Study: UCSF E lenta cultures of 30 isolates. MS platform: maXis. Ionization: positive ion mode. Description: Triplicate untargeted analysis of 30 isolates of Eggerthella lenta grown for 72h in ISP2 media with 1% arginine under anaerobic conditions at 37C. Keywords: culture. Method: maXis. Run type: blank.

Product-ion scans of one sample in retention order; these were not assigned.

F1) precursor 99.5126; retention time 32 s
# mass|Intensity
76.9319|0.08
77.9962|0.04
78.9996|0.34
79.0166|0.11
79.9959|0.15
82.9963|0.11
87.0041|0.26
88.0042|1.00
89.0029|0.20
96.0099|0.24
97.0084|0.35
98.0061|0.23

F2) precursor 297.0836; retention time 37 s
# mass|Intensity
188.9884|0.10
189.0229|0.12
191.0028|0.15
192.0005|0.09
207.0335|0.15
209.0116|0.16
210.9928|0.08
223.0347|0.11
225.0437|0.31
248.9895|0.51
250.0022|0.08
265.0199|0.48
266.0194|0.09
267.0009|0.43
268.0003|0.12
281.0525|1.00
283.0340|0.16
295.1530|0.16

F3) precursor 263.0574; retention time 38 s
# mass|Intensity
94.0712|0.15
143.9977|0.29
147.0679|0.14
173.0518|0.12
177.1000|0.19
187.0644|0.12
189.9740|0.12
191.9429|0.23
201.1340|0.16
201.9215|0.13
207.0174|0.18
209.0200|0.11
223.0347|0.14
225.0442|0.16
232.0410|0.11
240.9736|0.17
243.0392|0.08
263.0570|1.00

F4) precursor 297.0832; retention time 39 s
# mass|Intensity
179.0022|0.10
191.0002|0.21
192.0005|0.14
202.9983|0.09
204.0005|0.09
205.0227|0.12
207.0300|0.09
208.0396|0.08
209.0117|0.10
225.0448|0.25
248.9886|0.43
249.9890|0.08
265.0235|0.34
266.9984|0.51
281.0509|1.00
282.0506|0.12
283.0301|0.56
295.1468|0.10

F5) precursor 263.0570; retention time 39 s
# mass|Intensity
128.9832|0.15
143.0767|0.17
159.0331|0.16
161.0741|0.17
162.9907|0.17
165.9134|0.19
179.0366|0.18
195.0446|0.31
196.0272|0.22
203.1071|0.30
207.0346|0.27
209.0189|0.16
221.0100|0.18
221.0820|0.16
221.9796|0.16
225.0428|0.56
260.0446|0.19
263.0563|1.00

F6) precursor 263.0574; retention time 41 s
# mass|Intensity
121.1046|0.43
122.9786|0.47
123.0823|0.71
132.0229|0.62
145.0155|0.58
145.0783|0.52
157.0835|0.47
167.9099|0.44
175.9783|0.46
191.0015|0.56
195.0322|1.00
207.0329|0.90
209.0061|0.47
224.0761|0.77
226.0561|0.90
227.0246|0.44
233.1171|0.47
261.1373|0.51

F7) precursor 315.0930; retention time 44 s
# mass|Intensity
190.9997|0.28
207.0336|0.50
208.0323|0.08
209.0123|0.25
223.0655|1.00
224.0640|0.21
225.0444|0.87
226.0451|0.26
227.0223|0.12
227.0417|0.08
228.0242|0.10
248.9879|0.12
249.9862|0.05
265.0258|0.09
281.0518|0.17
283.0332|0.07
299.0609|0.34
300.0652|0.09

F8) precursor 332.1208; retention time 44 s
# mass|Intensity
157.0195|0.06
177.1275|0.05
188.9741|0.05
191.0022|0.36
192.0059|0.10
207.0320|0.61
209.0131|0.31
210.0150|0.13
223.0647|1.00
224.0673|0.30
225.0439|0.82
226.0420|0.16
227.0759|0.06
251.0443|0.05
281.0547|0.14
297.0788|0.05
299.0600|0.23
301.0617|0.05

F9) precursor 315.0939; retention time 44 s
# mass|Intensity
191.0008|0.48
192.0038|0.08
207.0308|0.57
208.0316|0.23
209.0156|0.20
223.0651|0.76
224.0661|0.23
225.0433|1.00
226.0441|0.14
227.0215|0.16
227.0473|0.14
248.9913|0.07
265.0235|0.19
267.0020|0.13
281.0521|0.21
283.0398|0.13
299.0650|0.46
300.0641|0.13

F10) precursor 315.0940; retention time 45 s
# mass|Intensity
191.0003|0.31
192.0040|0.08
207.0336|0.82
208.0380|0.08
209.0125|0.26
210.0090|0.09
223.0641|0.75
224.0661|0.20
225.0429|1.00
226.0459|0.20
227.0261|0.19
248.9897|0.08
266.9967|0.13
281.0514|0.13
283.0464|0.06
299.0630|0.31
300.0614|0.14
301.0629|0.14

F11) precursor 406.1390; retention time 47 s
# mass|Intensity
149.0471|0.32
167.0571|0.29
189.0238|0.06
191.0042|0.19
207.0324|0.37
208.0303|0.06
209.0116|0.17
223.0664|1.00
224.0657|0.22
225.0439|0.48
226.0405|0.08
227.0298|0.07
266.9975|0.06
281.0550|0.11
297.0835|0.15
299.0626|0.25
300.0631|0.10
355.0706|0.10

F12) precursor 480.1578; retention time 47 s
# mass|Intensity
149.0467|0.31
167.0613|0.11
191.0019|0.53
207.0330|0.40
208.0356|0.20
209.0127|0.24
223.0638|1.00
224.0609|0.20
225.0445|0.49
226.0432|0.16
248.9893|0.12
265.0229|0.13
281.0522|0.42
284.0387|0.14
297.0843|0.42
299.0634|0.64
300.0563|0.22
355.0772|0.13

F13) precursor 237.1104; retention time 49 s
# mass|Intensity
119.0868|0.15
123.0455|0.15
123.0784|0.25
132.9022|0.13
132.9742|0.16
133.1054|0.13
147.0822|0.14
163.1114|0.14
179.0686|0.13
196.0145|0.15
199.0813|0.16
204.0378|0.13
221.1198|0.15
224.0416|0.49
225.0137|0.16
226.0412|0.18
233.0355|0.15
237.1126|1.00

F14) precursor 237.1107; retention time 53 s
# mass|Intensity
80.0580|0.15
89.0570|0.10
123.0402|0.14
123.0808|0.23
124.0464|0.18
137.0936|0.17
152.0232|0.13
165.0898|0.13
179.0645|0.15
181.0802|0.12
190.9733|0.14
192.9954|0.11
193.9055|0.12
196.9133|0.14
215.0340|0.18
226.0461|0.12
226.1718|0.23
237.1141|1.00

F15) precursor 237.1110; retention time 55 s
# mass|Intensity
105.0692|0.13
123.0441|0.20
123.0775|0.17
134.9748|0.16
137.1037|0.15
139.0095|0.22
151.0220|0.13
162.0916|0.12
179.0677|0.15
180.0894|0.16
181.0833|0.17
193.0867|0.19
212.9568|0.13
218.0593|0.19
219.1287|0.20
221.1570|0.16
224.0372|0.16
237.1132|1.00

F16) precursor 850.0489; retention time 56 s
# mass|Intensity
133.9948|0.06
153.0027|0.05
165.9433|0.05
225.9310|0.09
227.9298|0.12
228.9111|0.08
236.9615|0.07
248.9232|0.08
319.9334|0.07
326.0823|0.06
359.9458|0.09
391.9388|0.07
563.9753|0.09
635.9635|0.06
655.9746|0.06
675.9803|0.22
808.0063|1.00
809.0033|0.28

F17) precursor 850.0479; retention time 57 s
# mass|Intensity
227.9255|0.12
228.9105|0.08
236.9623|0.04
245.9371|0.12
258.9586|0.03
337.9365|0.04
471.9698|0.08
543.9581|0.04
563.9714|0.07
577.0110|0.04
655.9818|0.08
675.9581|0.05
675.9998|0.03
677.0143|0.03
807.9990|1.00
809.0065|0.17
810.0005|0.06
850.0386|0.17

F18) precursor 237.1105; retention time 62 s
# mass|Intensity
83.0463|0.32
85.0285|0.30
102.9481|0.35
137.0557|0.39
137.0935|0.52
159.0524|0.43
159.1189|0.33
165.1652|0.31
168.9850|0.34
175.0880|0.40
177.0864|0.43
179.0668|0.46
193.0162|0.41
193.1014|0.39
195.1396|0.36
216.0301|0.36
224.0356|0.62
225.0351|1.00

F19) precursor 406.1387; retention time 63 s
# mass|Intensity
149.0444|0.11
167.0558|0.25
189.0223|0.04
191.0014|0.20
207.0346|0.42
208.0319|0.08
209.0146|0.14
223.0636|1.00
224.0641|0.19
225.0433|0.47
227.0246|0.05
265.0213|0.05
281.0523|0.15
297.0849|0.21
298.0836|0.08
299.0618|0.23
300.0645|0.05
355.0722|0.13

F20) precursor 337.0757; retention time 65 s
# mass|Intensity
84.9596|0.02
123.0785|0.02
149.0998|0.02
175.0330|0.02
181.0852|0.04
223.0812|0.02
226.0636|0.02
233.2256|0.03
240.8926|0.03
248.9960|0.03
250.1006|0.02
262.0209|0.02
291.1189|0.02
295.1021|0.02
297.0665|0.04
303.0620|0.02
335.1323|0.02
337.0746|1.00

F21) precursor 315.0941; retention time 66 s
# mass|Intensity
84.9609|0.10
178.9655|0.07
190.9996|0.29
207.0321|0.66
208.0364|0.14
209.0175|0.24
223.0636|1.00
224.0655|0.25
225.0444|0.60
226.0439|0.11
227.0393|0.07
265.0227|0.16
279.2372|0.10
281.0519|0.14
283.0291|0.09
299.0628|0.37
300.0606|0.17
301.0635|0.10

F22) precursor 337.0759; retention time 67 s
# mass|Intensity
84.9601|0.03
123.0864|0.03
160.9543|0.03
191.0151|0.03
196.0681|0.03
208.0280|0.04
214.9261|0.03
217.1325|0.03
224.0642|0.03
228.0262|0.03
241.0218|0.03
269.1190|0.05
271.0771|0.03
281.0533|0.03
282.1356|0.03
292.8608|0.03
299.0601|0.04
337.0785|1.00

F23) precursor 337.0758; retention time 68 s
# mass|Intensity
150.9716|0.03
167.1185|0.04
168.9735|0.02
181.0878|0.05
184.0291|0.04
192.9834|0.03
197.1214|0.03
251.0436|0.04
285.1110|0.03
289.9910|0.03
298.6871|0.03
299.0941|0.03
300.0696|0.02
306.8743|0.02
313.1073|0.04
328.8889|0.03
335.1822|0.03
337.0771|1.00

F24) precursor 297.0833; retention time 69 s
# mass|Intensity
164.9863|0.14
176.9821|0.12
179.0034|0.26
190.9994|0.23
192.0001|0.11
192.9880|0.13
205.0161|0.23
207.0325|0.29
224.0367|0.11
225.0460|0.39
248.9918|0.62
265.0213|0.64
267.0005|1.00
268.0128|0.12
268.9936|0.12
281.0529|1.00
282.0506|0.23
283.0388|0.38

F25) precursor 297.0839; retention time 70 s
# mass|Intensity
123.0427|0.14
191.0018|0.20
192.9797|0.15
205.0147|0.16
207.0352|0.39
225.0418|0.21
227.0199|0.11
248.9896|0.41
249.9918|0.11
265.0206|0.38
266.0197|0.13
267.0037|0.45
281.0527|1.00
282.0565|0.11
283.0312|0.67
284.0257|0.15
285.0467|0.10
295.1476|0.14

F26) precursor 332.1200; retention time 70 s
# mass|Intensity
178.9621|0.11
188.0259|0.07
191.0011|0.39
192.0101|0.11
207.0339|0.73
209.0169|0.21
210.0294|0.12
223.0645|1.00
225.0435|0.39
226.0449|0.10
227.0440|0.11
248.9890|0.07
249.9919|0.11
281.0493|0.16
297.0851|0.13
299.0655|0.23
300.0589|0.15
301.0650|0.12

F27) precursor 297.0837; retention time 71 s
# mass|Intensity
190.9965|0.14
205.0185|0.12
207.0383|0.10
208.0330|0.10
209.0087|0.14
223.0281|0.21
225.0411|0.14
226.0429|0.10
248.9892|0.29
249.9951|0.10
265.0161|0.11
266.0205|0.10
267.0011|0.55
281.0528|1.00
282.0534|0.25
283.0305|0.43
285.0210|0.16
295.1581|0.14

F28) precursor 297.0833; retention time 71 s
# mass|Intensity
177.9874|0.09
178.9996|0.12
191.0024|0.20
207.0319|0.11
209.0132|0.09
210.9902|0.11
223.0302|0.12
225.0391|0.14
227.0368|0.10
248.9909|0.28
265.0184|0.38
267.0005|0.30
281.0532|1.00
282.0543|0.28
283.0330|0.32
285.0208|0.10
295.1158|0.09
297.0795|0.10

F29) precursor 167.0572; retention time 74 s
# mass|Intensity
84.9602|1.00
92.8675|0.12
95.0880|0.18
109.0633|0.21
111.0827|0.11
120.0793|0.22
123.0948|0.11
125.9875|0.42
126.0786|0.15
133.0124|0.28
136.0509|0.15
149.0473|0.86
150.0445|0.11
151.0210|0.33
151.0431|0.19
162.0070|0.22
163.0073|0.11
167.0545|0.47

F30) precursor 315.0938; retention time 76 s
# mass|Intensity
191.0007|0.29
192.9742|0.08
192.9980|0.08
207.0335|0.75
208.0322|0.06
209.0143|0.21
223.0660|0.77
224.0602|0.10
225.0439|1.00
226.0423|0.19
227.0396|0.17
264.0952|0.05
281.0531|0.17
283.0319|0.08
299.0609|0.29
300.0634|0.13
300.9327|0.08
313.1085|0.09

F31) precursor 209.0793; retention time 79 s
# mass|Intensity
84.9586|0.28
86.0323|0.11
86.0975|0.13
86.9381|0.13
98.0585|0.33
107.0875|0.15
122.9477|0.11
123.0462|0.10
125.0952|0.10
125.9890|0.18
138.1253|0.11
141.0218|0.10
143.9953|0.14
147.0633|0.15
154.0384|0.11
183.1493|0.13
203.0019|0.09
209.0815|1.00

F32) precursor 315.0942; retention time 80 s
# mass|Intensity
149.0556|0.09
153.0196|0.08
191.0030|0.42
193.0013|0.09
205.0175|0.13
207.0314|0.97
208.0315|0.15
209.0120|0.24
223.0647|0.71
224.0663|0.13
225.0425|1.00
227.0209|0.40
248.9934|0.17
281.0515|0.13
283.0338|0.21
299.0641|0.43
300.0602|0.18
301.0696|0.09

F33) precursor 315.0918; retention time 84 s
# mass|Intensity
179.0510|0.06
191.0015|0.35
207.0335|0.45
207.9700|0.07
208.0368|0.07
208.8867|0.05
209.0140|0.30
223.0655|0.57
224.0739|0.12
225.0432|1.00
226.0435|0.18
226.0650|0.11
227.0427|0.19
266.9993|0.12
271.0489|0.07
281.0534|0.12
283.0285|0.11
299.0651|0.13

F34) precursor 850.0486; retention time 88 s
# mass|Intensity
167.9367|0.07
185.9498|0.03
227.9246|0.07
228.9090|0.06
247.9394|0.03
248.9142|0.07
261.9570|0.03
273.0060|0.04
319.9294|0.07
409.3618|0.04
523.9703|0.04
563.9655|0.05
655.9761|0.03
675.9830|0.14
808.0023|1.00
809.0006|0.16
850.0408|0.09

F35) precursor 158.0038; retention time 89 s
# mass|Intensity
85.0643|0.12
89.9389|0.11
95.0479|0.10
97.9690|0.12
98.0600|0.10
99.0807|0.11
105.9368|0.15
106.9628|0.10
106.9908|1.00
116.9766|0.37
117.0367|0.11
128.9520|0.27
135.9463|0.15
137.0532|0.10
139.0775|0.14
140.9876|0.11
141.0929|0.13
146.9649|0.11

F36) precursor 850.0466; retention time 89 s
# mass|Intensity
165.9420|0.05
175.9850|0.07
212.9113|0.07
227.9275|0.05
228.9085|0.07
229.9241|0.08
245.9341|0.06
246.9256|0.07
341.9013|0.05
471.9587|0.08
543.9597|0.08
655.9771|0.05
675.9814|0.16
695.9833|0.05
808.0013|1.00
808.9987|0.22
809.9872|0.06
850.0526|0.18

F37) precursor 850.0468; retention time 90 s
# mass|Intensity
155.0007|0.07
164.9610|0.07
165.9458|0.07
175.9864|0.08
212.9135|0.07
227.9258|0.07
228.9084|0.05
245.9379|0.07
246.9201|0.08
248.9184|0.07
361.4319|0.04
543.9606|0.09
655.9752|0.05
675.9725|0.08
808.0031|1.00
809.0038|0.15
810.0151|0.04
850.0377|0.19

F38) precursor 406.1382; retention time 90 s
# mass|Intensity
149.0473|0.48
167.0539|0.15
191.0030|0.47
207.0297|0.54
223.0647|1.00
224.0652|0.35
225.0435|0.97
241.0789|0.13
248.9970|0.16
281.0546|0.24
294.7674|0.14
297.0843|0.25
299.0630|0.46
300.0583|0.16
355.0672|0.30
355.0944|0.14
363.0755|0.13
371.1023|0.24

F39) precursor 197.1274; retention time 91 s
# mass|Intensity
83.9324|0.08
107.0878|0.07
121.1014|0.07
125.0670|0.07
128.9506|0.10
130.9851|0.07
132.9815|0.11
137.1304|0.07
155.1075|0.07
156.0753|0.09
156.9463|0.09
157.0061|0.08
169.1344|0.07
177.0198|0.07
186.0280|0.08
188.0096|0.08
188.0320|0.11
197.1284|1.00

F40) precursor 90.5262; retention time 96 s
# mass|Intensity
79.0188|0.46
87.0050|0.23
88.0235|1.00

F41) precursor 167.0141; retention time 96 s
# mass|Intensity
79.0533|0.04
84.9593|1.00
96.0826|0.05
102.9694|0.08
108.0964|0.04
109.0637|0.08
125.9870|0.28
133.0108|0.12
134.0188|0.06
142.9655|0.05
144.0008|0.11
144.9980|0.05
149.0461|0.43
149.1096|0.06
150.0377|0.04
151.0231|0.15
160.9194|0.05
162.0076|0.05

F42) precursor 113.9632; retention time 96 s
# mass|Intensity
85.0779|0.26
90.9463|0.28
113.9642|1.00

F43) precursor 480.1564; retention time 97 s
# mass|Intensity
139.0093|0.15
191.0013|0.33
207.0337|0.76
208.0318|0.49
209.0097|0.33
210.0142|0.15
223.0638|0.97
225.0435|0.67
265.0203|0.13
266.9995|0.25
281.0521|0.15
283.0326|0.13
297.0857|1.00
299.0605|0.85
341.0996|0.13
355.0601|0.13
356.0626|0.18
371.1124|0.25

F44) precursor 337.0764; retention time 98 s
# mass|Intensity
107.0907|0.06
109.1017|0.05
116.9328|0.04
122.0555|0.04
125.0283|0.05
139.0068|0.08
142.0192|0.04
152.9722|0.04
198.0018|0.06
206.9780|0.04
213.0155|0.04
259.0594|0.04
277.1379|0.04
279.1336|0.05
282.0633|0.04
313.0489|0.04
331.0864|0.04
337.0777|1.00

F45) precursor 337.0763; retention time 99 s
# mass|Intensity
84.9632|0.09
96.0542|0.07
122.1083|0.06
169.0830|0.07
171.9966|0.08
180.9816|0.07
181.0892|0.06
195.9770|0.06
211.1428|0.10
226.0553|0.06
243.0930|0.05
251.7845|0.05
265.0638|0.07
274.1515|0.06
290.9181|0.06
295.0269|0.08
324.9891|0.06
337.0772|1.00

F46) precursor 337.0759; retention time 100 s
# mass|Intensity
97.0665|0.05
132.8844|0.08
139.0036|0.05
179.1137|0.05
185.9729|0.05
211.0070|0.04
212.0265|0.04
224.9937|0.04
248.9862|0.07
265.0520|0.08
267.1034|0.07
282.0463|0.05
299.0166|0.06
300.9348|0.05
303.1207|0.05
313.0537|0.05
320.0051|0.05
337.0739|1.00

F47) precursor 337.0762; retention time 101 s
# mass|Intensity
87.0473|0.09
111.0812|0.07
123.0428|0.07
123.0788|0.07
125.0928|0.09
133.9666|0.08
135.0465|0.07
138.9023|0.08
212.0982|0.07
215.0288|0.11
216.0921|0.10
225.0698|0.12
226.0520|0.08
282.0539|0.08
285.9814|0.08
295.0256|0.08
335.1566|0.08
337.0764|1.00

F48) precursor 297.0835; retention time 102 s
# mass|Intensity
123.0839|0.16
191.0002|0.19
205.0202|0.14
207.0292|0.22
223.0226|0.20
225.0435|0.21
227.0230|0.13
241.0662|0.16
248.9896|0.44
250.0016|0.15
265.0191|0.27
266.0206|0.12
267.0016|0.84
267.9995|0.12
281.0530|1.00
282.0528|0.26
283.0309|0.62
295.1584|0.18

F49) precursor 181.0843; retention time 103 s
# mass|Intensity
97.9695|0.26
99.9450|0.07
108.0445|0.07
113.9629|0.33
123.0424|0.43
123.0802|0.48
140.0158|0.09
141.9607|0.52
149.0213|0.08
153.1383|0.19
154.9886|0.06
155.0668|0.06
158.0235|0.14
158.9774|0.07
159.9694|0.36
160.0629|0.09
167.0318|0.23
181.0862|1.00

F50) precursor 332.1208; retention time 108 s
# mass|Intensity
105.0335|0.14
149.0594|0.13
157.0104|0.13
169.0207|0.22
191.0018|0.31
207.0320|0.71
208.0291|0.19
209.0133|0.21
223.0402|0.12
223.0668|1.00
225.0477|0.57
226.0473|0.30
227.0411|0.32
249.9867|0.21
262.9822|0.14
266.0367|0.12
283.0273|0.17
299.0585|0.37

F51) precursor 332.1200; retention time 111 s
# mass|Intensity
84.9595|0.12
156.9801|0.11
190.9989|0.18
207.0314|0.66
209.0190|0.10
217.8440|0.11
223.0362|0.10
223.0636|1.00
224.0599|0.16
225.0440|0.72
226.0468|0.21
236.0272|0.21
255.0105|0.11
259.9758|0.15
281.0525|0.23
289.0619|0.12
291.0659|0.10
299.0632|0.26

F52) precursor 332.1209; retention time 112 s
# mass|Intensity
84.9632|0.13
132.9611|0.11
149.0590|0.18
158.9257|0.12
175.9796|0.12
191.0009|0.22
207.0310|0.38
208.0332|0.39
208.8094|0.13
209.0160|0.17
223.0679|1.00
224.0636|0.21
225.0415|0.76
227.0356|0.11
265.0298|0.13
283.0345|0.13
289.0890|0.12
299.0704|0.20

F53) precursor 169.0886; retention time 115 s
# mass|Intensity
84.9567|0.43
85.9655|0.54
86.0960|0.61
96.0892|0.66
100.0533|0.49
109.0596|0.54
111.0821|0.67
123.0806|1.00
124.0858|0.59
126.9867|0.77
132.9755|0.52
133.0202|0.51
135.0090|0.38
147.9648|0.66
150.9725|0.59
151.0436|0.66
151.0898|0.51
154.0639|0.56

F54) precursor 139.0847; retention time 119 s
# mass|Intensity
80.9448|0.10
93.0655|0.09
95.0606|0.07
97.0647|0.10
104.0272|0.12
108.0677|0.15
110.0853|0.10
114.0930|0.12
116.9682|0.07
116.9862|0.07
121.0770|0.16
122.0842|0.06
125.0257|0.15
126.0021|0.05
126.0424|0.10
129.0271|0.11
139.0868|1.00

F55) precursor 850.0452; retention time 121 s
# mass|Intensity
164.9558|0.05
225.9334|0.06
228.9110|0.15
245.9353|0.14
246.9262|0.05
247.9317|0.05
248.9169|0.15
298.9353|0.06
299.9330|0.11
338.9299|0.06
341.9369|0.05
440.0213|0.05
543.9640|0.10
583.9824|0.05
675.9716|0.14
808.0040|1.00
809.0085|0.20
850.0576|0.11

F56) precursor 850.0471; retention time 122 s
# mass|Intensity
153.0043|0.05
175.9921|0.07
212.9165|0.07
225.9320|0.07
227.9264|0.11
228.9079|0.11
236.9578|0.06
245.9400|0.14
248.9183|0.08
299.9291|0.08
320.8795|0.05
340.9332|0.05
543.9459|0.06
563.9661|0.07
675.9750|0.06
807.9996|1.00
809.0018|0.24
850.0481|0.14

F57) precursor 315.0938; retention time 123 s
# mass|Intensity
116.9870|0.12
169.0907|0.15
170.9615|0.13
191.0006|0.26
205.0036|0.13
206.0873|0.14
207.0312|0.55
223.0673|0.82
225.0423|1.00
226.0387|0.19
227.0168|0.16
227.0516|0.29
229.0320|0.12
260.0634|0.14
268.0005|0.16
281.0446|0.14
283.0302|0.20
299.0609|0.53

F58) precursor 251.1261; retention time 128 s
# mass|Intensity
82.0665|0.65
83.0224|0.57
84.9629|0.68
109.1261|0.58
123.0784|0.73
133.1004|0.48
157.0981|0.48
161.0929|0.47
162.0942|0.70
172.1246|0.65
176.9511|0.47
179.0685|0.52
183.9996|0.55
188.9730|0.68
191.0650|0.80
212.9380|0.92
229.0299|1.00
235.2016|0.47

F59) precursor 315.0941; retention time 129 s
# mass|Intensity
147.0658|0.12
149.0604|0.13
151.1097|0.12
187.0191|0.16
207.0346|0.69
207.2402|0.14
208.0329|0.14
209.0107|0.15
209.0794|0.13
223.0679|0.58
224.0604|0.47
225.0439|1.00
226.0448|0.12
248.9909|0.32
281.0454|0.29
285.1284|0.12
299.0628|0.58
301.0670|0.14

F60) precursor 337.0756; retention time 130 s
# mass|Intensity
123.0844|0.12
141.0685|0.08
158.9866|0.06
164.9404|0.06
181.0776|0.07
202.9344|0.08
217.0360|0.09
226.0583|0.06
241.0153|0.06
243.0926|0.08
260.0161|0.08
275.1059|0.06
311.0818|0.05
313.1003|0.07
314.9989|0.08
331.1243|0.13
335.1499|0.10
337.0748|1.00

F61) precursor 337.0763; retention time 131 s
# mass|Intensity
99.9900|0.06
123.0421|0.06
149.0665|0.09
150.9809|0.06
161.0381|0.07
175.0387|0.07
205.9054|0.06
226.0709|0.10
252.9330|0.06
253.1446|0.06
259.0266|0.07
263.1519|0.10
265.0470|0.06
278.1030|0.06
309.0737|0.09
335.2006|0.06
335.2985|0.06
337.0746|1.00

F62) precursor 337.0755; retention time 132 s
# mass|Intensity
80.9470|0.06
81.0681|0.10
140.0673|0.06
141.0727|0.07
173.0368|0.08
176.0862|0.08
181.0814|0.12
194.0004|0.08
198.9883|0.08
199.0396|0.09
226.0659|0.07
241.0529|0.10
253.0295|0.09
255.9432|0.06
273.0597|0.08
325.0693|0.10
335.1814|0.15
337.0762|1.00

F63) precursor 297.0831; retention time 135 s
# mass|Intensity
105.0356|0.30
141.0283|0.36
175.0313|0.33
191.0009|0.69
191.9987|0.29
193.9542|0.32
207.0282|0.30
209.0122|0.58
225.0452|0.46
227.0167|0.44
248.9898|0.78
265.0183|0.66
266.9998|0.83
268.9951|0.30
281.0523|1.00
283.0331|0.67
285.0226|0.28
295.1572|0.32

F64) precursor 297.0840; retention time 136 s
# mass|Intensity
114.9526|0.28
121.1077|0.36
123.0795|0.27
139.0738|0.41
141.1261|0.37
192.9818|0.27
205.0154|0.32
209.0068|0.32
225.0399|0.60
248.9942|0.39
249.0222|0.28
265.0217|0.75
266.9990|0.92
268.7603|0.28
281.0488|1.00
282.0537|0.63
283.0588|0.61
284.0381|0.30

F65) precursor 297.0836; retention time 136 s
# mass|Intensity
84.0457|0.24
110.0715|0.37
111.0791|0.37
127.0777|0.22
153.0950|0.23
207.0357|0.32
210.9921|0.25
222.2108|0.20
225.0467|0.20
248.9903|0.35
265.0186|0.33
266.0195|0.20
267.0164|0.24
281.0526|1.00
282.0634|0.44
283.0346|0.43
285.3241|0.24
295.1571|0.63

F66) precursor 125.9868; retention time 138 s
# mass|Intensity
80.0523|0.07
84.9598|1.00
108.0460|0.04
109.0297|0.06
125.9897|0.07

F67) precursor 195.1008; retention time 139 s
# mass|Intensity
85.9445|0.43
98.0584|0.31
107.0500|0.48
109.9591|0.38
110.0702|0.45
119.9518|0.36
124.1155|0.27
135.0446|1.00
137.0562|0.44
142.0643|0.39
151.0231|0.38
152.0822|0.33
153.9485|0.33
162.0605|0.46
169.1389|0.27
174.9825|0.43
179.1046|0.38
188.9742|0.34

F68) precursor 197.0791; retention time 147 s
# mass|Intensity
106.9908|0.43
111.0439|0.40
111.0835|0.44
123.0402|0.47
125.0029|0.51
128.9861|0.45
133.0141|0.48
135.0810|0.36
144.9271|0.43
158.9304|0.42
171.0369|0.42
174.9967|0.31
181.0175|0.32
181.0838|0.43
186.0281|1.00
193.0014|0.22
195.0379|0.40

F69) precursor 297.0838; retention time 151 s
# mass|Intensity
85.0657|0.21
195.0971|0.24
205.0183|0.46
207.0296|0.33
225.0475|0.37
226.9369|0.24
237.1108|0.27
243.9795|0.22
248.9893|0.42
249.9889|0.34
250.9428|0.23
265.0218|0.37
267.0008|0.39
269.0192|0.22
281.0510|1.00
282.0418|0.20
295.1159|0.28
295.1516|0.84

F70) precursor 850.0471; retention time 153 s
# mass|Intensity
149.9480|0.04
175.9855|0.04
212.9165|0.04
227.9283|0.04
228.9121|0.09
236.9574|0.05
245.9374|0.09
299.9309|0.05
319.9407|0.04
411.9380|0.04
523.9568|0.04
563.9766|0.04
675.9799|0.13
808.0021|1.00
809.0135|0.13
810.0158|0.04
846.6782|0.03
850.0547|0.08

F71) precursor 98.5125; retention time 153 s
# mass|Intensity
77.9984|0.14
82.9952|0.16
87.0060|1.00
90.9460|0.15
90.9898|0.12
96.0101|0.16
97.0087|0.13

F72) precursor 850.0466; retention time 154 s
# mass|Intensity
151.0117|0.05
175.9884|0.07
212.9156|0.06
225.9330|0.11
227.9266|0.14
228.9135|0.09
245.9384|0.12
308.9610|0.05
402.8233|0.04
431.9509|0.05
523.9599|0.04
575.0951|0.04
655.9726|0.04
676.0013|0.09
695.9830|0.06
808.0011|1.00
809.0059|0.26
850.0563|0.05

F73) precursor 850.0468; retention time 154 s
# mass|Intensity
167.9364|0.06
227.9269|0.13
229.9191|0.06
241.0809|0.04
245.9361|0.04
247.9318|0.05
299.9302|0.07
328.9377|0.04
479.4838|0.04
563.9667|0.07
564.9496|0.04
675.9859|0.14
807.9999|1.00
808.0760|0.10
809.0085|0.20
809.9952|0.04
847.3876|0.05
850.0505|0.13

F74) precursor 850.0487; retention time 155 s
# mass|Intensity
227.9281|0.13
228.9097|0.09
243.9460|0.06
245.1210|0.05
245.9467|0.05
248.9178|0.05
290.1177|0.05
297.9303|0.10
299.9223|0.13
319.9370|0.05
383.1016|0.06
525.8480|0.05
635.9881|0.06
675.9832|0.12
807.9981|1.00
809.0104|0.17
809.9891|0.07
850.0482|0.33
